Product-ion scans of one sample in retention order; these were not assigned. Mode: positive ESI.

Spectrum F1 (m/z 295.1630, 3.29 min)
MZ | 93.0659 | 103.0385 | 121.0382 | 122.0349 | 123.0863 | 125.0570 | 127.0747 | 135.0826 | 139.1115 | 143.0903 | 150.0692 | 152.0531 | 155.0707 | 165.1229 | 177.0453 | 183.0655 | 183.1139 | 192.0984 | 199.1043 | 203.1044 | 209.1175 | 211.1375 | 231.1364 | 241.1493 | 271.1839 | 277.1578 | 278.2346 | 282.2412
Abundance | 24 | 25 | 100 | 28 | 23 | 30 | 27 | 24 | 31 | 31 | 31 | 30 | 31 | 34 | 27 | 24 | 29 | 44 | 25 | 34 | 29 | 39 | 27 | 24 | 23 | 58 | 37 | 33

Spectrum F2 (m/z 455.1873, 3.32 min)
MZ | 89.0579 | 98.9870 | 133.0875 | 147.0985 | 173.0864 | 184.1402 | 189.0004 | 205.0924 | 207.0570 | 239.0886 | 240.0903 | 242.1010 | 255.1359 | 257.0510 | 257.1040 | 273.1016 | 291.0724 | 319.1846 | 366.1140 | 406.2354 | 436.1888 | 437.2690 | 438.2447 | 440.2295 | 440.7844 | 445.7607 | 453.2621 | 455.1861
Abundance | 15 | 12 | 13 | 11 | 11 | 11 | 11 | 11 | 12 | 100 | 27 | 11 | 14 | 12 | 14 | 12 | 12 | 12 | 12 | 11 | 13 | 12 | 14 | 11 | 11 | 12 | 27 | 18

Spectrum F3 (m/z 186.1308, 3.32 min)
MZ | 84.9621 | 109.0646 | 111.0437 | 115.0487 | 127.0901 | 127.9366 | 139.1162 | 140.1192 | 141.0927 | 143.1093 | 144.0012 | 145.1027 | 146.0324 | 149.0919 | 154.0550 | 158.1580 | 160.0083 | 162.0133 | 162.0440 | 163.0654 | 163.1159 | 164.1164 | 167.1038 | 168.0916 | 170.0576 | 174.9698 | 181.0190 | 181.1276
Abundance | 25 | 27 | 29 | 29 | 41 | 24 | 28 | 21 | 23 | 23 | 25 | 36 | 26 | 32 | 27 | 31 | 22 | 25 | 38 | 25 | 100 | 25 | 39 | 24 | 33 | 23 | 36 | 75

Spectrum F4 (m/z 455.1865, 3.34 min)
MZ | 89.0602 | 104.0863 | 114.0635 | 177.1083 | 183.1352 | 188.0995 | 197.0673 | 205.1206 | 215.0664 | 221.0782 | 239.0871 | 240.0892 | 241.1521 | 247.1312 | 257.0826 | 293.1718 | 303.0495 | 306.1616 | 309.0379 | 339.1994 | 347.2262 | 392.1793 | 398.1344 | 432.6666 | 438.2376 | 446.1381 | 453.2146 | 453.2814
Abundance | 14 | 8 | 9 | 7 | 7 | 7 | 8 | 10 | 7 | 10 | 100 | 20 | 7 | 7 | 9 | 7 | 8 | 9 | 7 | 7 | 8 | 7 | 9 | 10 | 8 | 8 | 15 | 18

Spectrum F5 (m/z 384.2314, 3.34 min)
MZ | 89.0613 | 90.0624 | 102.0932 | 133.0828 | 134.0862 | 155.1058 | 156.1357 | 163.0703 | 168.1121 | 177.1127 | 181.0509 | 183.1499 | 193.1356 | 199.1198 | 200.2389 | 205.1081 | 205.1323 | 206.1383 | 221.1374 | 239.0852 | 245.1477 | 283.1299 | 293.1889 | 309.1288 | 321.2511 | 337.1742 | 365.9046 | 371.1173
Abundance | 46 | 39 | 28 | 56 | 27 | 41 | 29 | 28 | 33 | 56 | 27 | 33 | 42 | 31 | 33 | 40 | 100 | 37 | 32 | 29 | 36 | 34 | 33 | 27 | 33 | 27 | 31 | 28

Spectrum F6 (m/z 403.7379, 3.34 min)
MZ | 81.9440 | 89.0605 | 95.0476 | 133.0876 | 138.0980 | 142.0979 | 162.0995 | 166.0899 | 168.0531 | 177.1090 | 181.1285 | 188.0995 | 195.0632 | 199.1304 | 221.0753 | 239.1467 | 260.1227 | 276.1558 | 277.0915 | 284.0673 | 303.1395 | 326.2119 | 330.1480 | 354.0956 | 357.1208 | 367.0919 | 367.2214 | 401.2104
Abundance | 70 | 75 | 73 | 100 | 73 | 68 | 61 | 62 | 62 | 96 | 64 | 77 | 61 | 62 | 61 | 64 | 66 | 68 | 64 | 61 | 74 | 64 | 64 | 70 | 67 | 80 | 79 | 69

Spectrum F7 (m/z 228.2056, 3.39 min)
MZ | 95.0882 | 105.0335 | 109.0582 | 109.0960 | 123.0861 | 149.0585 | 150.0613 | 150.0836 | 158.9888 | 161.1290 | 166.0563 | 170.2191 | 173.0918 | 173.2017 | 176.0439 | 181.1230 | 183.1407 | 184.1453 | 184.1642 | 191.1391 | 192.1477 | 194.0869 | 200.0812 | 208.1322 | 211.0952 | 213.0971 | 218.1058 | 228.2029
Abundance | 12 | 27 | 12 | 12 | 13 | 100 | 22 | 13 | 14 | 14 | 16 | 12 | 14 | 16 | 18 | 12 | 17 | 16 | 19 | 24 | 13 | 16 | 14 | 20 | 28 | 18 | 16 | 26

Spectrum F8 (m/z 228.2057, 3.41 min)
MZ | 100.1055 | 103.0748 | 105.0329 | 106.0331 | 115.0977 | 135.0825 | 144.9078 | 145.0323 | 149.0593 | 150.0647 | 151.1645 | 156.1391 | 163.9830 | 169.0800 | 171.0294 | 179.0079 | 183.1497 | 185.0448 | 187.0948 | 205.0268 | 209.1461 | 209.1673 | 211.0960 | 211.1310 | 212.0945 | 212.1341 | 222.0429 | 228.2096
Abundance | 7 | 6 | 9 | 7 | 8 | 7 | 9 | 6 | 100 | 14 | 7 | 6 | 6 | 6 | 7 | 6 | 26 | 10 | 7 | 8 | 8 | 11 | 47 | 9 | 14 | 8 | 7 | 14

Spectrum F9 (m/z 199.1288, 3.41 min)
MZ | 107.9113 | 111.0792 | 113.0911 | 117.0208 | 119.0899 | 120.0136 | 127.1127 | 139.0341 | 139.9403 | 140.1120 | 141.0879 | 154.0203 | 155.9647 | 156.1369 | 156.1627 | 157.1427 | 158.9664 | 163.1084 | 165.0845 | 171.0112 | 176.9843 | 181.0724 | 181.1206 | 182.9470 | 183.1472 | 183.1891 | 184.1485 | 199.1281
Abundance | 6 | 5 | 6 | 6 | 9 | 7 | 5 | 8 | 7 | 7 | 6 | 6 | 8 | 22 | 9 | 6 | 6 | 9 | 5 | 5 | 5 | 6 | 8 | 6 | 60 | 6 | 7 | 100

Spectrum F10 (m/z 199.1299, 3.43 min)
MZ | 95.0786 | 97.0680 | 97.1052 | 109.9757 | 111.1148 | 113.0954 | 124.0231 | 128.0310 | 139.0669 | 140.0462 | 148.0596 | 149.9304 | 154.0524 | 156.1366 | 158.0429 | 167.0493 | 168.0322 | 176.0336 | 176.9817 | 177.9801 | 181.0858 | 181.1192 | 183.1030 | 183.1465 | 183.1708 | 184.1563 | 187.0595 | 199.1309
Abundance | 9 | 8 | 9 | 11 | 12 | 11 | 9 | 13 | 7 | 8 | 10 | 9 | 7 | 37 | 8 | 9 | 9 | 8 | 12 | 7 | 9 | 8 | 14 | 38 | 11 | 9 | 13 | 100

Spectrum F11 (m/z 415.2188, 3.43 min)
MZ | 89.0653 | 131.9861 | 153.0597 | 182.0849 | 183.1368 | 199.1277 | 217.1044 | 218.1295 | 221.1138 | 231.0999 | 232.0528 | 233.0776 | 234.0795 | 234.1367 | 235.0787 | 235.1183 | 262.1241 | 267.0649 | 267.0974 | 277.0883 | 283.0547 | 283.0999 | 308.0919 | 322.1675 | 324.2081 | 365.1674 | 383.1890 | 413.2191
Abundance | 9 | 10 | 8 | 8 | 9 | 16 | 14 | 10 | 10 | 8 | 8 | 100 | 27 | 9 | 9 | 11 | 9 | 8 | 9 | 9 | 10 | 8 | 8 | 9 | 8 | 9 | 10 | 13

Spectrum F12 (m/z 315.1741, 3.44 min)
MZ | 87.1008 | 115.0635 | 115.0849 | 121.1028 | 127.1194 | 136.1172 | 144.0787 | 149.0587 | 165.0692 | 174.8987 | 179.1037 | 193.1633 | 197.0589 | 211.0694 | 227.1761 | 229.0706 | 233.0775 | 237.0842 | 238.2285 | 257.1082 | 263.1034 | 267.0551 | 273.1363 | 279.1347 | 297.1523 | 297.1936 | 299.1002 | 315.1751
Abundance | 8 | 11 | 7 | 8 | 9 | 7 | 8 | 16 | 12 | 8 | 13 | 9 | 7 | 14 | 9 | 10 | 7 | 8 | 10 | 7 | 7 | 7 | 9 | 12 | 14 | 9 | 9 | 100

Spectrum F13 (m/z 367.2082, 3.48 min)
MZ | 87.0470 | 89.0541 | 109.0251 | 148.0426 | 151.1181 | 155.0904 | 160.0409 | 169.0723 | 173.1155 | 204.0999 | 206.0699 | 209.0397 | 217.0358 | 251.1262 | 253.1266 | 264.1542 | 281.2000 | 285.1371 | 286.0499 | 288.1089 | 293.1379 | 309.1717 | 331.0011 | 349.1530 | 349.1882 | 365.1285 | 365.1934 | 367.2046
Abundance | 15 | 13 | 16 | 15 | 13 | 15 | 13 | 13 | 17 | 15 | 13 | 13 | 13 | 24 | 14 | 16 | 15 | 14 | 14 | 14 | 14 | 29 | 13 | 16 | 23 | 26 | 16 | 100

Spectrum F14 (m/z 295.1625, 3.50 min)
MZ | 85.0648 | 91.0518 | 93.0678 | 95.0845 | 111.0416 | 121.0417 | 122.9673 | 123.1106 | 135.1127 | 153.0967 | 171.1140 | 179.1012 | 189.0141 | 191.1436 | 202.0887 | 223.0997 | 234.0255 | 238.0508 | 241.1370 | 243.0950 | 249.1105 | 253.9942 | 257.1882 | 259.1515 | 277.1556 | 277.1862 | 278.1597 | 293.1110
Abundance | 14 | 15 | 14 | 15 | 16 | 39 | 22 | 15 | 16 | 15 | 14 | 16 | 15 | 14 | 15 | 16 | 14 | 21 | 14 | 15 | 17 | 14 | 14 | 15 | 100 | 32 | 15 | 19

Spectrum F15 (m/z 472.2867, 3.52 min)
MZ | 80.0550 | 89.0582 | 102.0725 | 111.0710 | 133.0834 | 139.0803 | 146.0918 | 155.0972 | 164.1018 | 168.1084 | 177.1115 | 199.1245 | 201.0586 | 205.0840 | 210.1077 | 219.1174 | 221.1369 | 243.1478 | 245.1388 | 253.0638 | 265.1653 | 283.1271 | 287.1147 | 291.1031 | 305.0883 | 357.1778 | 415.2480 | 461.7157
Abundance | 15 | 64 | 18 | 16 | 100 | 18 | 19 | 27 | 29 | 20 | 54 | 39 | 16 | 15 | 14 | 15 | 15 | 25 | 18 | 17 | 18 | 16 | 14 | 14 | 15 | 16 | 20 | 16

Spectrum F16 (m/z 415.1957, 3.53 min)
MZ | 89.0570 | 89.0711 | 133.0824 | 152.1072 | 153.0574 | 181.0425 | 196.1088 | 199.1409 | 200.9995 | 202.1029 | 205.1523 | 207.0987 | 210.1278 | 211.1000 | 239.0842 | 243.0610 | 247.1660 | 269.1321 | 269.2104 | 271.0989 | 316.1485 | 317.7942 | 323.0356 | 325.6526 | 377.2280 | 413.1635 | 413.2181 | 415.1936
Abundance | 7 | 8 | 8 | 7 | 7 | 8 | 8 | 7 | 7 | 12 | 7 | 9 | 7 | 9 | 12 | 8 | 7 | 9 | 8 | 9 | 7 | 9 | 7 | 9 | 10 | 10 | 11 | 100

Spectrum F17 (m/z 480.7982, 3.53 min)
MZ | 87.0564 | 89.0576 | 102.0663 | 103.0366 | 111.0437 | 133.0849 | 135.0873 | 144.0789 | 155.0956 | 164.0748 | 174.1898 | 177.1183 | 210.1092 | 219.1351 | 232.1276 | 236.1378 | 239.0848 | 243.1509 | 243.1819 | 252.1665 | 265.1347 | 265.1661 | 311.1563 | 330.1233 | 379.7069 | 428.2809 | 463.2523 | 479.2757
Abundance | 69 | 66 | 52 | 45 | 46 | 73 | 53 | 51 | 80 | 49 | 51 | 85 | 85 | 53 | 53 | 49 | 46 | 48 | 49 | 51 | 54 | 62 | 57 | 46 | 53 | 46 | 47 | 100

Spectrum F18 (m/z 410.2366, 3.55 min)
MZ | 89.0654 | 91.0745 | 109.0625 | 111.0395 | 121.0329 | 124.0741 | 137.0908 | 143.0997 | 155.0723 | 170.8086 | 173.0795 | 173.1313 | 175.0762 | 191.1216 | 245.1199 | 260.1005 | 261.1315 | 292.1417 | 297.1817 | 305.1621 | 321.1302 | 326.1942 | 332.2212 | 352.2281 | 391.2380 | 393.2105 | 395.2445 | 408.2089
Abundance | 36 | 33 | 40 | 32 | 32 | 34 | 35 | 43 | 87 | 46 | 57 | 35 | 32 | 37 | 33 | 38 | 57 | 33 | 33 | 40 | 32 | 34 | 46 | 32 | 34 | 100 | 43 | 43

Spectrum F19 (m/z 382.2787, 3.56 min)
MZ | 89.0560 | 99.0404 | 119.0921 | 123.0775 | 143.1140 | 172.0919 | 187.1276 | 193.1137 | 194.0513 | 199.1014 | 221.1435 | 223.0335 | 243.0980 | 249.1198 | 251.1004 | 255.1074 | 285.0601 | 295.1188 | 296.1716 | 309.2165 | 331.1858 | 336.4047 | 337.2183 | 345.1822 | 347.1687 | 349.1829 | 365.1903 | 380.1871
Abundance | 53 | 57 | 78 | 58 | 61 | 53 | 62 | 50 | 52 | 50 | 65 | 63 | 69 | 83 | 50 | 57 | 51 | 59 | 66 | 72 | 69 | 78 | 52 | 100 | 66 | 50 | 50 | 52

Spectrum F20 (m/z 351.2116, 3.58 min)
MZ | 102.0903 | 117.0670 | 123.1116 | 143.0927 | 154.1266 | 156.0799 | 161.0486 | 170.0898 | 180.0762 | 231.1666 | 235.0839 | 239.0579 | 239.0867 | 256.1563 | 264.3206 | 268.0276 | 295.1565 | 306.1864 | 309.1747 | 315.1489 | 319.2025 | 324.2156 | 333.2098 | 334.2498 | 335.2083 | 345.2049 | 349.2030 | 351.2130
Abundance | 24 | 28 | 28 | 33 | 35 | 26 | 24 | 35 | 37 | 26 | 28 | 28 | 29 | 36 | 33 | 31 | 31 | 24 | 29 | 28 | 30 | 29 | 30 | 28 | 28 | 25 | 51 | 100

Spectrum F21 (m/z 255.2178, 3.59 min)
MZ | 81.0737 | 95.0904 | 117.0553 | 121.0963 | 123.1115 | 149.0652 | 153.0820 | 160.9956 | 165.1255 | 169.0880 | 175.1513 | 188.1079 | 191.1436 | 194.0818 | 205.0967 | 207.0929 | 207.9922 | 214.0766 | 219.0997 | 219.2203 | 221.1554 | 226.1012 | 234.0499 | 237.0703 | 239.1347 | 239.2731 | 244.1282 | 255.2163
Abundance | 17 | 13 | 12 | 17 | 13 | 12 | 11 | 14 | 15 | 15 | 14 | 14 | 16 | 16 | 16 | 11 | 16 | 13 | 13 | 31 | 18 | 16 | 11 | 11 | 12 | 14 | 15 | 100

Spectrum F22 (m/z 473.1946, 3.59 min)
MZ | 89.0579 | 109.0958 | 131.0742 | 155.0840 | 175.1355 | 191.1189 | 195.1300 | 203.1300 | 211.1280 | 221.0815 | 238.0477 | 240.9086 | 261.0633 | 275.0836 | 320.1301 | 349.1692 | 379.6564 | 380.1136 | 393.2829 | 400.2081 | 422.7103 | 443.1918 | 449.1585 | 453.2424 | 457.3075 | 467.2722 | 471.2193 | 473.1962
Abundance | 7 | 8 | 8 | 9 | 8 | 8 | 8 | 7 | 8 | 7 | 7 | 7 | 9 | 8 | 9 | 7 | 8 | 8 | 10 | 7 | 10 | 8 | 9 | 7 | 7 | 8 | 10 | 100

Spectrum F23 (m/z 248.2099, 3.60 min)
MZ | 81.0666 | 99.9525 | 103.0527 | 115.0914 | 123.1172 | 125.1015 | 143.0760 | 153.9983 | 155.0757 | 159.0743 | 183.0090 | 183.0655 | 188.0152 | 190.1336 | 208.1757 | 211.1144 | 216.1057 | 222.0668 | 226.0660 | 229.8658 | 231.0850 | 237.0795 | 241.0907 | 246.2479 | 248.2084
Abundance | 18 | 26 | 26 | 16 | 21 | 23 | 22 | 21 | 17 | 21 | 20 | 25 | 23 | 20 | 10 | 22 | 25 | 10 | 18 | 9 | 29 | 20 | 24 | 19 | 100

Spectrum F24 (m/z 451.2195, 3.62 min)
MZ | 123.0842 | 133.0845 | 137.0630 | 151.0719 | 155.0701 | 171.0583 | 173.0762 | 174.0744 | 209.1549 | 211.0567 | 213.0860 | 213.2108 | 217.1068 | 237.0980 | 237.1278 | 261.1364 | 265.1326 | 273.1024 | 287.1551 | 302.2062 | 305.1700 | 323.1820 | 373.2040 | 395.1855 | 405.1964 | 433.2088 | 437.2399 | 449.2430
Abundance | 39 | 38 | 33 | 33 | 67 | 32 | 53 | 62 | 32 | 36 | 47 | 48 | 100 | 36 | 37 | 42 | 35 | 34 | 37 | 36 | 32 | 38 | 36 | 32 | 55 | 43 | 43 | 58

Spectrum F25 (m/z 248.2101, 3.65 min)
MZ | 81.0666 | 97.0701 | 108.0850 | 123.1166 | 139.1070 | 140.1475 | 141.1448 | 148.0163 | 175.0725 | 185.1019 | 191.0695 | 191.0943 | 194.0432 | 195.0857 | 195.1302 | 203.1244 | 213.1180 | 216.0817 | 218.1035 | 219.7977 | 221.0757 | 228.1071 | 231.0580 | 231.1365 | 232.1683 | 236.0554 | 238.8214 | 248.2130
Abundance | 25 | 24 | 38 | 64 | 51 | 25 | 28 | 30 | 31 | 26 | 31 | 29 | 25 | 29 | 38 | 28 | 22 | 37 | 35 | 30 | 29 | 34 | 31 | 21 | 30 | 21 | 19 | 100

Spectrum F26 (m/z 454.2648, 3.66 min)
MZ | 131.0789 | 133.0825 | 140.8403 | 155.0672 | 173.0802 | 173.1140 | 173.8096 | 174.0807 | 175.0913 | 177.1154 | 199.1297 | 217.1094 | 228.1573 | 232.1198 | 233.1264 | 237.1069 | 239.0862 | 240.0922 | 252.1665 | 261.1340 | 305.1506 | 316.1026 | 349.1787 | 389.0528 | 437.2398 | 438.2428 | 452.2916 | 454.2646
Abundance | 8 | 7 | 7 | 32 | 42 | 8 | 8 | 12 | 7 | 14 | 8 | 16 | 10 | 8 | 9 | 12 | 46 | 8 | 10 | 29 | 19 | 8 | 9 | 9 | 25 | 19 | 8 | 100

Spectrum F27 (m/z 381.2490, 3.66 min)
MZ | 99.0471 | 99.8870 | 102.0683 | 103.0772 | 111.0689 | 117.0941 | 123.1217 | 124.0720 | 129.0883 | 131.0698 | 145.0517 | 145.0948 | 164.0571 | 177.1063 | 193.1166 | 199.1550 | 203.0706 | 221.2265 | 261.8446 | 264.0817 | 285.1746 | 307.2798 | 322.2608 | 333.1153 | 351.1846 | 351.6840 | 365.1642 | 379.6761
Abundance | 66 | 72 | 82 | 65 | 91 | 88 | 82 | 69 | 69 | 81 | 72 | 65 | 74 | 70 | 79 | 70 | 76 | 79 | 83 | 100 | 65 | 67 | 69 | 76 | 69 | 94 | 75 | 89

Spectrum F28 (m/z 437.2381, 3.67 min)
MZ | 89.0617 | 89.0861 | 105.0745 | 107.0459 | 155.0461 | 155.0708 | 157.0875 | 173.0739 | 173.0823 | 175.0962 | 177.1085 | 200.0958 | 201.0841 | 217.1053 | 232.1289 | 243.1385 | 249.0856 | 261.1272 | 272.0556 | 277.0953 | 323.1607 | 349.1967 | 399.2118 | 404.2111 | 419.2600 | 435.1619 | 435.2286 | 435.2692
Abundance | 25 | 20 | 24 | 36 | 20 | 100 | 24 | 23 | 22 | 20 | 21 | 30 | 29 | 37 | 30 | 25 | 20 | 45 | 22 | 37 | 22 | 20 | 23 | 20 | 23 | 24 | 26 | 34

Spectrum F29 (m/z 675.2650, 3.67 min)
MZ | 91.0519 | 120.8625 | 124.0322 | 125.0615 | 137.0594 | 148.0574 | 151.0383 | 163.0741 | 188.0916 | 205.1239 | 227.0506 | 254.1592 | 277.0821 | 279.0943 | 289.2138 | 311.1248 | 313.0936 | 327.1234 | 327.1647 | 332.1491 | 343.1031 | 385.1846 | 442.0880 | 488.1878 | 636.8068 | 652.3917 | 671.7462 | 671.9111
Abundance | 19 | 22 | 21 | 19 | 41 | 19 | 100 | 22 | 20 | 20 | 20 | 24 | 24 | 19 | 21 | 24 | 35 | 19 | 19 | 27 | 20 | 19 | 20 | 22 | 20 | 21 | 19 | 21

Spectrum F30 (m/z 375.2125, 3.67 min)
MZ | 87.0416 | 95.0892 | 102.0683 | 124.0787 | 133.0877 | 135.0712 | 136.0827 | 143.9930 | 149.0629 | 197.1083 | 201.1038 | 235.1004 | 242.1738 | 242.2095 | 243.1799 | 246.0547 | 250.1063 | 255.9529 | 257.1717 | 258.1872 | 259.1079 | 262.1245 | 275.1596 | 285.1376 | 303.0259 | 316.0814 | 331.2078 | 343.2136
Abundance | 13 | 14 | 16 | 14 | 23 | 15 | 13 | 14 | 16 | 16 | 13 | 18 | 100 | 13 | 17 | 13 | 15 | 13 | 54 | 13 | 13 | 17 | 13 | 14 | 19 | 19 | 13 | 17

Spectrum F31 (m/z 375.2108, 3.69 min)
MZ | 101.0606 | 121.1008 | 127.0658 | 147.1107 | 158.0556 | 160.0914 | 165.0566 | 173.1053 | 177.0877 | 179.1119 | 189.1317 | 195.0663 | 202.0379 | 205.1039 | 237.1500 | 242.0888 | 242.1713 | 243.1752 | 252.1601 | 257.1747 | 261.1373 | 286.1152 | 313.2075 | 327.1358 | 331.1968 | 373.1680 | 373.2062 | 375.2076
Abundance | 16 | 20 | 16 | 16 | 18 | 16 | 19 | 16 | 16 | 17 | 18 | 16 | 16 | 16 | 16 | 22 | 100 | 38 | 16 | 31 | 29 | 19 | 18 | 18 | 17 | 23 | 16 | 23

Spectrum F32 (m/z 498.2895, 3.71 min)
MZ | 89.0597 | 102.0701 | 112.0471 | 123.0774 | 129.0587 | 131.0832 | 137.0594 | 147.0984 | 155.0679 | 173.0815 | 191.0637 | 210.1102 | 217.1111 | 223.7731 | 249.0869 | 261.1263 | 269.1349 | 293.1684 | 301.0975 | 305.1496 | 349.1491 | 358.1019 | 382.1700 | 435.1906 | 478.3022 | 481.2529 | 482.2902 | 498.2903
Abundance | 24 | 22 | 23 | 27 | 21 | 19 | 33 | 21 | 33 | 45 | 19 | 19 | 27 | 19 | 20 | 42 | 20 | 18 | 20 | 24 | 27 | 20 | 20 | 19 | 19 | 42 | 19 | 100

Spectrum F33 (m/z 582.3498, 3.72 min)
MZ | 87.0470 | 89.0600 | 133.0847 | 146.0947 | 155.1052 | 177.1143 | 185.0421 | 190.1114 | 199.1227 | 210.1131 | 212.1349 | 221.1405 | 243.1551 | 265.1602 | 283.1634 | 309.1873 | 373.1612 | 383.1460 | 449.1790 | 488.2351 | 490.1785 | 521.2574 | 537.2725 | 548.9794 | 553.6469 | 571.8395 | 579.3449 | 582.3471
Abundance | 32 | 64 | 81 | 35 | 31 | 100 | 38 | 37 | 63 | 36 | 36 | 32 | 34 | 47 | 33 | 31 | 52 | 32 | 33 | 33 | 31 | 31 | 32 | 31 | 38 | 35 | 33 | 49

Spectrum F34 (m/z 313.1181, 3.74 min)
MZ | 119.0834 | 131.0741 | 132.0500 | 145.0418 | 149.0620 | 172.0813 | 189.1014 | 191.1132 | 197.0729 | 201.9867 | 202.0998 | 207.0526 | 210.1044 | 214.0996 | 235.1335 | 237.0923 | 238.9623 | 240.0483 | 243.1722 | 253.1234 | 265.9744 | 266.9934 | 270.1077 | 277.1875 | 303.1742 | 311.1369 | 311.2084 | 313.1203
Abundance | 20 | 20 | 20 | 20 | 61 | 24 | 22 | 26 | 22 | 25 | 20 | 25 | 29 | 19 | 24 | 23 | 21 | 20 | 21 | 22 | 19 | 21 | 26 | 26 | 24 | 32 | 23 | 100

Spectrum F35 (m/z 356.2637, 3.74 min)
MZ | 89.0578 | 103.0734 | 107.0539 | 107.0889 | 113.0552 | 127.0745 | 157.0623 | 158.9939 | 175.1085 | 177.1139 | 189.1287 | 195.1409 | 205.0893 | 210.8831 | 214.1113 | 217.1207 | 222.1051 | 228.0938 | 238.2187 | 256.2278 | 256.2546 | 260.1677 | 261.2333 | 271.1411 | 323.1815 | 331.1023 | 343.1466 | 356.2605
Abundance | 41 | 53 | 35 | 29 | 32 | 36 | 36 | 31 | 30 | 30 | 30 | 30 | 29 | 28 | 28 | 28 | 41 | 28 | 31 | 43 | 29 | 30 | 34 | 32 | 28 | 37 | 39 | 100

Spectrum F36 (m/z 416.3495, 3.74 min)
MZ | 81.0343 | 107.0889 | 115.0486 | 125.1036 | 131.0513 | 137.0558 | 143.1020 | 144.0763 | 167.0807 | 173.0573 | 177.1111 | 190.0676 | 205.0782 | 205.0842 | 246.0855 | 254.1238 | 265.1072 | 276.1525 | 301.1596 | 311.1488 | 319.1602 | 319.1914 | 357.1096 | 365.1749 | 373.1382 | 385.0902 | 397.2425 | 414.3365
Abundance | 35 | 69 | 38 | 40 | 37 | 35 | 36 | 44 | 37 | 85 | 58 | 35 | 85 | 100 | 37 | 47 | 51 | 44 | 35 | 41 | 38 | 40 | 38 | 44 | 41 | 40 | 37 | 42

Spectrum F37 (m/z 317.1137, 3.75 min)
MZ | 101.0584 | 107.0477 | 124.1249 | 133.0504 | 149.0622 | 151.1083 | 153.1138 | 165.0232 | 177.0081 | 184.0025 | 185.0351 | 189.0030 | 192.9837 | 195.0410 | 198.1599 | 201.0109 | 211.0766 | 216.0470 | 220.0538 | 221.0162 | 228.1448 | 247.0656 | 249.0206 | 250.0335 | 251.0965 | 271.0821 | 292.1041 | 317.1138
Abundance | 33 | 78 | 31 | 28 | 69 | 35 | 30 | 28 | 34 | 40 | 74 | 37 | 27 | 28 | 30 | 27 | 29 | 32 | 27 | 33 | 41 | 29 | 27 | 28 | 32 | 42 | 30 | 100

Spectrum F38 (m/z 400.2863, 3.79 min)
MZ | 82.9403 | 89.0577 | 105.0681 | 111.0393 | 127.0834 | 129.0518 | 138.1470 | 163.1108 | 167.0706 | 181.0535 | 191.1350 | 220.1362 | 245.0914 | 261.0981 | 261.1912 | 262.0401 | 279.1267 | 290.0486 | 315.1270 | 316.1512 | 319.0633 | 319.0917 | 331.1034 | 349.1897 | 354.1477 | 382.1424 | 383.2609 | 400.2910
Abundance | 19 | 28 | 22 | 21 | 20 | 19 | 20 | 19 | 28 | 22 | 22 | 18 | 17 | 21 | 18 | 23 | 19 | 23 | 21 | 20 | 19 | 20 | 19 | 27 | 20 | 22 | 20 | 100

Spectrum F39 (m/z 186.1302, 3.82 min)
MZ | 75.0230 | 84.9565 | 89.8983 | 90.9796 | 107.0477 | 125.9854 | 127.0928 | 140.8872 | 143.9903 | 144.0261 | 145.0035 | 145.1014 | 146.1121 | 147.1032 | 159.0139 | 159.9729 | 163.1140 | 163.9650 | 164.1147 | 165.0538 | 165.1176 | 167.1083 | 168.0421 | 170.0584 | 171.1308 | 181.1215 | 182.1213 | 186.1264
Abundance | 22 | 17 | 29 | 21 | 18 | 24 | 24 | 24 | 22 | 25 | 28 | 51 | 24 | 26 | 16 | 36 | 100 | 24 | 21 | 12 | 11 | 17 | 21 | 18 | 24 | 51 | 30 | 95

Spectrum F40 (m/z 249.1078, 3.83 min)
MZ | 85.9635 | 99.0402 | 108.0724 | 119.0833 | 132.0545 | 134.0079 | 153.0940 | 155.0879 | 160.0836 | 163.0474 | 173.0971 | 180.0626 | 181.1338 | 198.0843 | 199.0647 | 204.0856 | 209.1086 | 216.0616 | 217.1030 | 230.1307 | 233.1467 | 235.7801 | 239.1497 | 246.1103 | 247.0843 | 249.1066
Abundance | 13 | 16 | 12 | 10 | 16 | 21 | 14 | 16 | 16 | 22 | 6 | 16 | 16 | 17 | 6 | 11 | 13 | 12 | 15 | 10 | 12 | 9 | 16 | 13 | 17 | 100

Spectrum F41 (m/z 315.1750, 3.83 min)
MZ | 87.0451 | 107.0444 | 107.0662 | 112.0450 | 113.0636 | 131.0832 | 133.0656 | 141.0854 | 149.0575 | 150.0642 | 159.0841 | 167.0724 | 170.0857 | 177.1694 | 181.9856 | 189.1150 | 192.1312 | 199.0984 | 203.1127 | 209.0396 | 221.9865 | 231.1209 | 263.1064 | 269.1544 | 299.2013 | 301.3009 | 313.2315 | 315.1762
Abundance | 10 | 9 | 11 | 8 | 10 | 9 | 20 | 9 | 22 | 9 | 9 | 8 | 18 | 10 | 8 | 10 | 10 | 9 | 10 | 9 | 9 | 9 | 10 | 11 | 11 | 9 | 9 | 100

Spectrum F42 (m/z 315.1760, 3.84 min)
MZ | 90.0925 | 98.0654 | 99.0402 | 102.0701 | 102.0882 | 115.0955 | 133.0730 | 141.0524 | 143.1109 | 149.0560 | 165.1380 | 175.1194 | 183.0921 | 193.1576 | 201.1033 | 211.1747 | 233.1077 | 244.0998 | 250.0963 | 254.1174 | 255.2150 | 257.1383 | 258.1451 | 260.0746 | 264.1296 | 294.1051 | 313.1245 | 315.1772
Abundance | 12 | 14 | 13 | 14 | 15 | 14 | 12 | 13 | 11 | 41 | 11 | 14 | 14 | 13 | 11 | 15 | 13 | 13 | 11 | 18 | 14 | 11 | 13 | 14 | 11 | 14 | 13 | 100

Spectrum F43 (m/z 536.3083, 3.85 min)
MZ | 102.0701 | 115.0699 | 125.1035 | 133.0948 | 140.0437 | 163.1160 | 177.1112 | 188.1021 | 208.0664 | 221.1365 | 277.1079 | 298.1691 | 298.3545 | 305.1259 | 356.1709 | 357.1357 | 365.1064 | 418.2787 | 439.2077 | 447.1757 | 455.0287 | 477.2442 | 481.9129 | 493.2541 | 494.2520 | 523.9839 | 533.3446 | 536.3098
Abundance | 16 | 14 | 18 | 14 | 15 | 14 | 41 | 14 | 22 | 16 | 16 | 15 | 18 | 17 | 17 | 16 | 17 | 14 | 14 | 15 | 14 | 17 | 15 | 14 | 14 | 15 | 16 | 100

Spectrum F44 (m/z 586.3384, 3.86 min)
MZ | 89.0574 | 133.0836 | 142.0860 | 155.0673 | 173.0823 | 177.1086 | 193.1300 | 217.1066 | 227.1190 | 247.0890 | 261.1320 | 285.1101 | 287.1714 | 296.1013 | 296.7668 | 305.1465 | 305.1710 | 331.1817 | 359.0128 | 465.2197 | 465.2798 | 503.6537 | 533.2941 | 566.0073 | 571.2928 | 583.3307 | 583.5162 | 586.3451
Abundance | 23 | 26 | 19 | 26 | 19 | 18 | 18 | 21 | 18 | 27 | 30 | 18 | 19 | 20 | 21 | 30 | 21 | 38 | 20 | 20 | 18 | 21 | 18 | 24 | 18 | 21 | 21 | 100

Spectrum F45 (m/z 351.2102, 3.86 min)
MZ | 128.0624 | 132.0682 | 144.0738 | 145.1064 | 151.0960 | 181.0803 | 195.1004 | 195.1242 | 199.0928 | 208.1151 | 210.1389 | 226.1045 | 239.0934 | 241.1103 | 243.1473 | 256.8308 | 265.1029 | 274.9480 | 279.2298 | 280.8066 | 281.0698 | 291.1331 | 296.0583 | 300.2322 | 302.1227 | 311.0961 | 333.1715 | 351.2143
Abundance | 15 | 15 | 19 | 19 | 23 | 22 | 17 | 19 | 21 | 18 | 17 | 15 | 18 | 17 | 17 | 19 | 22 | 17 | 18 | 16 | 15 | 16 | 16 | 15 | 17 | 16 | 24 | 100

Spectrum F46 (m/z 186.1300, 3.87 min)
MZ | 98.0025 | 99.0621 | 117.9797 | 118.9707 | 123.0774 | 125.9834 | 127.0951 | 133.1052 | 135.9480 | 139.1115 | 143.9976 | 144.0668 | 145.0012 | 145.0180 | 145.1019 | 146.1098 | 162.0087 | 163.1136 | 163.1491 | 163.9396 | 164.1183 | 168.1064 | 180.8719 | 181.1215 | 181.9589 | 182.1319 | 186.1266
Abundance | 10 | 13 | 11 | 14 | 2 | 14 | 37 | 7 | 11 | 12 | 15 | 3 | 13 | 14 | 15 | 12 | 17 | 100 | 12 | 14 | 13 | 13 | 13 | 44 | 18 | 13 | 56

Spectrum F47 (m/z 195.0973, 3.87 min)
MZ | 96.0581 | 107.0807 | 125.0591 | 133.0846 | 134.0127 | 141.1351 | 149.0384 | 162.0617 | 167.1419 | 176.0785 | 186.9970 | 190.9841 | 195.0954
Abundance | 16 | 14 | 12 | 17 | 13 | 15 | 13 | 22 | 13 | 18 | 19 | 16 | 100

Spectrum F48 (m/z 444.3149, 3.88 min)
MZ | 89.0580 | 97.1033 | 103.0748 | 117.0918 | 123.1149 | 131.1062 | 132.1140 | 133.0854 | 137.0489 | 147.0527 | 147.0973 | 165.0871 | 175.1091 | 177.1299 | 181.0992 | 190.0951 | 223.1255 | 245.1603 | 247.0857 | 247.1751 | 283.1707 | 291.1300 | 321.7895 | 385.2557 | 427.2917 | 442.2422 | 442.7448 | 444.3128
Abundance | 22 | 11 | 22 | 10 | 11 | 16 | 9 | 15 | 10 | 9 | 18 | 13 | 9 | 13 | 15 | 10 | 10 | 12 | 14 | 10 | 11 | 10 | 10 | 10 | 12 | 17 | 11 | 100

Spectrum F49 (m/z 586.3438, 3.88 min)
MZ | 89.0586 | 155.0699 | 161.1115 | 173.0797 | 184.0700 | 201.0415 | 216.1173 | 217.0990 | 221.1375 | 232.1589 | 261.1279 | 276.1494 | 305.1624 | 317.1846 | 375.2127 | 381.7856 | 393.2258 | 415.1261 | 425.8424 | 482.1577 | 518.9501 | 546.0725 | 569.3354 | 570.2922 | 570.3339 | 571.3481 | 581.3313 | 586.3409
Abundance | 19 | 29 | 18 | 64 | 21 | 17 | 16 | 28 | 16 | 19 | 30 | 16 | 24 | 16 | 22 | 16 | 16 | 20 | 16 | 18 | 16 | 16 | 23 | 39 | 21 | 16 | 18 | 100

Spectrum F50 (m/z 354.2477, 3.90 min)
MZ | 76.0320 | 103.0755 | 129.0882 | 133.0823 | 138.9264 | 147.1026 | 148.0379 | 150.0157 | 167.1086 | 187.0772 | 190.1363 | 191.1239 | 209.1232 | 213.0801 | 223.1226 | 225.0807 | 231.1200 | 259.1620 | 266.0979 | 283.0299 | 283.1089 | 297.1920 | 302.0886 | 313.2143 | 317.1989 | 320.1834 | 352.2142 | 354.2448
Abundance | 18 | 49 | 20 | 19 | 16 | 63 | 23 | 19 | 16 | 21 | 21 | 35 | 18 | 17 | 22 | 17 | 18 | 18 | 18 | 17 | 22 | 20 | 19 | 27 | 19 | 27 | 35 | 100

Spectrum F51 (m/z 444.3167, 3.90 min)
MZ | 89.0646 | 103.0724 | 107.0540 | 109.0999 | 117.0875 | 147.1037 | 160.8140 | 175.1234 | 175.1591 | 179.0772 | 191.1161 | 229.0647 | 229.1309 | 240.0331 | 241.0937 | 251.0374 | 255.0725 | 257.1052 | 270.1275 | 287.1550 | 293.1381 | 309.1151 | 322.8853 | 373.7032 | 377.6758 | 397.7541 | 425.1250 | 444.3141
Abundance | 22 | 27 | 19 | 24 | 17 | 17 | 21 | 19 | 22 | 21 | 19 | 17 | 18 | 22 | 20 | 17 | 20 | 18 | 18 | 19 | 17 | 21 | 18 | 20 | 20 | 17 | 19 | 100

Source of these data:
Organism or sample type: Homo sapiens
Mass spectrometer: maXis
Study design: Forensic study of skin chemistry from swabs of volunteers' hands (fingers and palm) and of their personal objects such as phones, keys and wallets. Samples come from many healthy volunteers, analysed by LC-MS/MS.
Extract: ethanol-water (1:1)
Material: skin swab, ring finger
Clinical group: healthy
Method: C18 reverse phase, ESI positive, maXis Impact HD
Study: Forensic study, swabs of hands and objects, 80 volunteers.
